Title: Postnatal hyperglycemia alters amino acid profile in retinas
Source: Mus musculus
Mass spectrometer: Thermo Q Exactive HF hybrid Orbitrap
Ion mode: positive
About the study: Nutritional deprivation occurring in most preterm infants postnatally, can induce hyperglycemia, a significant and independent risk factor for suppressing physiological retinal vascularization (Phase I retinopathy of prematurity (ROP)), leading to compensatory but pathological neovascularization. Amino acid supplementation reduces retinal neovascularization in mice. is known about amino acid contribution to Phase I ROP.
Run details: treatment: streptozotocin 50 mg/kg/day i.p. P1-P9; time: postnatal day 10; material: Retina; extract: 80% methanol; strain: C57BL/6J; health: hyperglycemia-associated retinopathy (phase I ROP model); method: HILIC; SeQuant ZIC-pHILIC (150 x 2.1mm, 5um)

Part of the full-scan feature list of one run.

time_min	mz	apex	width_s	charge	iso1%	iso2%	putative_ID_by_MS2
17.11	100.1125	3.1e6	47	1	6	-
17.57	133.0972	4.7e6	28	1	0	-
17.60	116.0709	2.6e6	29	1	5	-
17.60	115.0869	6.2e5	25	1	4	-
17.99	189.1345	6.0e5	22	1	5	-
18.08	161.1283	1.8e6	24	1	5	-	N-Methyllysine, C7H16N2O2 [M+H]+
18.27	137.0709	1.9e6	28	1	6	-	1-Methylnicotinamide, C7H9N2O [M]+
18.36	246.1810	1.2e7	24	1	12	-
18.36	123.5944	8.5e5	21	-	-	-
18.41	128.9536	1.1e6	109	-	-	-
19.14	358.2000	6.5e5	25	-	-	-
19.17	147.1126	3.2e7	25	1	7	-
19.17	130.0863	7.7e6	25	1	6	-	C6H12NO2+
19.17	191.0765	1.0e6	31	-	-	-
19.19	169.0945	2.7e6	27	-	-	-
19.19	191.1023	8.0e5	22	1	6	-
19.21	155.1268	3.1e6	23	-	-	-
19.21	84.0813	2.5e6	27	1	5	-
19.23	137.1034	5.5e5	23	-	-	-
20.10	176.1160	6.0e5	31	1	6	-
20.12	175.1187	4.3e7	31	1	7	-
20.12	197.1006	8.4e5	25	1	5	-
20.21	184.1238	4.2e5	29	-	-	-
20.24	185.1270	9.9e6	31	-	-	-
20.48	139.0179	6.2e5	547	-	-	-
20.67	189.1344	1.8e6	25	1	6	-	Homoarginine, C7H16N4O2 [M+H]+
24.48	274.9356	9.3e5	22	-	-	-
24.48	105.0427	9.0e5	28	-	-	-
24.48	526.8831	5.1e5	25	1	7	-
24.50	129.9567	4.3e5	24	-	-	-
24.50	128.9267	4.2e5	9	-	-	-
24.52	208.9382	4.3e5	20	-	-	-
24.57	128.9534	4.0e7	24	-	-	-
24.57	168.9457	8.2e6	22	1	1	-
24.57	234.9174	4.6e6	21	1	2	1
24.57	106.9719	1.9e6	28	-	-	-
24.57	296.9177	1.8e6	20	1	3	-
24.57	274.9097	1.7e6	21	1	2	1
24.57	318.8996	1.1e6	21	1	3	2
24.57	380.8999	8.8e5	20	1	4	2
24.57	358.9179	7.1e5	20	1	4	-
24.57	340.8816	6.0e5	22	-	-	-
24.59	212.9355	5.1e5	20	1	3	-
24.61	128.9796	4.1e5	16	-	-	-
24.63	128.9268	4.2e5	9	-	-	-
24.95	144.9274	2.2e6	16	1	1	7
24.95	184.9199	4.5e5	14	-	-	-
25.02	78.9563	1.2e6	48	-	-	-
25.32	160.9011	3.0e6	45	-	-	-
25.35	138.9193	1.6e6	29	-	-	-
25.42	176.8750	3.0e7	24	1	1	22
25.42	94.9300	2.5e7	29	-	-	-
25.42	96.9281	4.1e6	29	-	-	-
25.42	276.8310	2.0e6	21	1	2	24
25.42	232.8414	1.5e6	21	-	-	-
25.42	338.8315	1.4e6	22	1	3	28
25.42	314.7869	1.2e6	20	-	-	-
25.42	376.7872	1.1e6	20	1	3	32
25.42	79.9903	8.0e5	29	-	-	-
25.42	438.7878	7.0e5	20	1	5	31
25.42	180.8712	5.0e5	21	-	-	-
25.42	476.7438	4.4e5	20	1	4	37
25.42	238.8752	4.1e5	24	1	3	21
25.44	250.0506	1.0e6	46	-	-	-
26.13	144.9275	1.0e6	39	1	1	7
